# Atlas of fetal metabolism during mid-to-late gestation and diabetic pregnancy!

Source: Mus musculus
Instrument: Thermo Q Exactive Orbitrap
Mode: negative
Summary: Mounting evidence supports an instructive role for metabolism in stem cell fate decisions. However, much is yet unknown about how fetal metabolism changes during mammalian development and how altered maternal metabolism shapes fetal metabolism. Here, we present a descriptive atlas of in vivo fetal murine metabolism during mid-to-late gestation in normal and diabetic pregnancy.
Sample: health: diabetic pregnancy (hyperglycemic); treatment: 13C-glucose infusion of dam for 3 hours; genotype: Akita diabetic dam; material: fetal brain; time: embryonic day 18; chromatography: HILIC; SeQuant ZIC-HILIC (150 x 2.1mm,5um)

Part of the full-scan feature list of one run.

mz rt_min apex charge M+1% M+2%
208.934 2.96 1.8e4 - - -
184.969 2.96 1.6e4 - - -
268.071 2.96 1.5e4 - - -
168.998 2.96 1.4e4 - - -
119.070 2.96 1.3e4 - - -
392.031 2.96 1.3e4 - - -
151.006 2.96 1.3e4 - - -
447.133 2.96 1.2e4 - - -
227.066 3.01 1.5e5 1 11 -
198.953 3.01 7.9e4 1 15 -
290.062 3.01 6.3e4 - - -
192.032 3.01 6.3e4 1 13 -
263.043 3.01 3.7e4 - - -
255.088 3.01 3.5e4 - - -
281.089 3.01 3.0e4 - - -
397.172 3.01 2.9e4 - - -
114.055 3.01 2.1e4 - - -
186.149 3.01 2.1e4 - - -
410.041 3.01 1.8e4 - - -
255.047 3.01 1.7e4 - - -
138.055 3.01 1.6e4 - - -
404.112 3.01 1.4e4 - - -
264.090 3.01 1.3e4 - - -
194.939 3.01 1.2e4 - - -
89.050 3.01 1.1e4 - - -
195.043 3.01 1.1e4 - - -
217.003 3.06 9.3e4 - - -
217.118 3.06 7.1e4 - - -
133.990 3.06 2.5e4 - - -
284.088 3.06 1.9e4 - - -
278.114 3.06 1.9e4 - - -
249.049 3.06 1.8e4 - - -
470.008 3.06 1.8e4 - - -
204.032 3.06 1.4e4 - - -
390.097 3.06 1.4e4 - - -
335.987 3.06 1.3e4 - - -
182.991 3.12 1.0e5 - - -
197.962 3.12 3.8e4 - - -
184.986 3.12 3.5e4 - - -
111.007 3.12 3.1e4 - - -
219.000 3.12 3.1e4 - - -
215.103 3.12 3.0e4 - - -
210.080 3.12 2.5e4 - - -
167.045 3.12 2.2e4 - - -
160.097 3.12 1.8e4 - - -
310.086 3.12 1.3e4 - - -
491.990 3.12 1.2e4 - - -
183.027 3.17 1.2e5 - - -
149.045 3.17 4.0e4 - - -
158.045 3.17 3.8e4 - - -
310.115 3.17 2.4e4 - - -
203.001 3.17 2.0e4 - - -
255.097 3.17 1.9e4 - - -
182.976 3.17 1.8e4 - - -
226.047 3.17 1.6e4 - - -
275.934 3.17 1.5e4 - - -
225.087 3.17 1.4e4 - - -
298.913 3.23 4.4e4 - - -
704.392 3.23 1.9e4 - - -
297.917 3.23 1.4e4 - - -
114.018 3.23 1.3e4 - - -
415.153 3.23 1.2e4 - - -
446.177 3.28 1.1e5 1 25 -
223.075 3.28 6.6e4 - - -
222.076 3.28 5.5e4 - - -
162.067 3.28 2.2e4 - - -
258.145 3.28 1.8e4 - - -
325.107 3.28 1.7e4 - - -
218.058 3.33 3.4e4 - - -
166.111 3.33 2.1e4 - - -
278.041 3.33 1.8e4 - - -
200.002 3.33 1.7e4 - - -
314.135 3.33 1.7e4 - - -
151.011 3.33 1.6e4 - - -
136.990 3.33 1.4e4 - - -
288.057 3.33 1.3e4 - - -
252.087 3.39 8.1e4 1 18 -
163.070 3.39 6.3e4 - - -
266.089 3.39 4.0e4 - - -
179.034 3.39 3.2e4 - - -
436.113 3.39 2.1e4 - - -
261.043 3.39 1.8e4 - - -
423.176 3.39 1.8e4 - - -
400.053 3.44 1.8e5 1 14 -
218.094 3.44 8.9e4 - - -
218.113 3.44 8.1e4 - - -
163.017 3.44 6.8e4 - - -
254.079 3.44 5.8e4 - - -
399.057 3.44 4.1e4 - - -
259.014 3.44 3.1e4 - - -
381.133 3.44 3.1e4 - - -
485.199 3.44 2.4e4 - - -
218.120 3.44 2.3e4 - - -
346.048 3.44 1.9e4 - - -
256.077 3.44 1.9e4 - - -
208.028 3.44 1.4e4 - - -
111.032 3.44 1.4e4 - - -
136.006 3.44 1.4e4 - - -
318.028 3.44 1.4e4 - - -
258.083 3.44 1.3e4 - - -
